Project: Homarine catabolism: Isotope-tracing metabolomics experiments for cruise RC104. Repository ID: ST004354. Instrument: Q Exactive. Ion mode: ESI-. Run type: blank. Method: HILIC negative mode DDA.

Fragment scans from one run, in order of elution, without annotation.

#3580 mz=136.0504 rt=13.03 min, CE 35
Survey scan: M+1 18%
strong (>30%): 61.9871 136.0504 63.9611
medium (5-30%): 82.0200 76.0161 77.9643 75.9746 51.0768

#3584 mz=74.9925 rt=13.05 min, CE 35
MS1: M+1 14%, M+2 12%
strong (>30%): 74.9925
weak (<5%): 59.9660

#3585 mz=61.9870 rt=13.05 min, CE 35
strong (>30%): 61.9871
medium (5-30%): 61.9951

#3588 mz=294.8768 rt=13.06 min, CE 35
strong (>30%): 281.8871 294.8766 261.8909 74.9926 188.9388
medium (5-30%): 248.9018 206.9498 240.9129 268.8982 156.9421

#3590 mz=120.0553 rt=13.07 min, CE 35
strong (>30%): 120.0556 61.9871
weak (<5%): 79.0289 94.9919 105.0319 65.0133 72.0174 69.9503 62.9815

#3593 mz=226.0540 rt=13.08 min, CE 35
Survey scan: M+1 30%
strong (>30%): 156.0115 57.0333 226.0538 61.9871 141.0004
medium (5-30%): 92.0493
weak (<5%): 160.9351 125.8986 63.9611 110.0047

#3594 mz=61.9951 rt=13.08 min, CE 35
strong (>30%): 61.9871
medium (5-30%): 61.9951

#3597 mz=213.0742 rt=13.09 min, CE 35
strong (>30%): 213.0779
medium (5-30%): 64.9690 149.1155 63.9612 147.0998
weak (<5%): 142.0041 141.0005 93.0527 136.0427 92.0493

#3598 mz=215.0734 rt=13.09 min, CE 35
strong (>30%): 215.0736 148.9609
medium (5-30%): 66.9648 149.1155 174.9404 65.9570 147.0999 192.9510 143.9997
weak (<5%): 188.9538

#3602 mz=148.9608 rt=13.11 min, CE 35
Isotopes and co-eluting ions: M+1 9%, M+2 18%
strong (>30%): 148.9608 74.9925
weak (<5%): 75.9932 90.9701

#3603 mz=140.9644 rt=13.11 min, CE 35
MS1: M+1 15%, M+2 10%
strong (>30%): 74.9925
weak (<5%): 63.9612

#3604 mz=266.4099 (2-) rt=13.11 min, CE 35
strong (>30%): 74.9926 61.9871 252.9202 266.4101 219.9624 253.4211 239.9296 226.9076 253.9021 233.4247
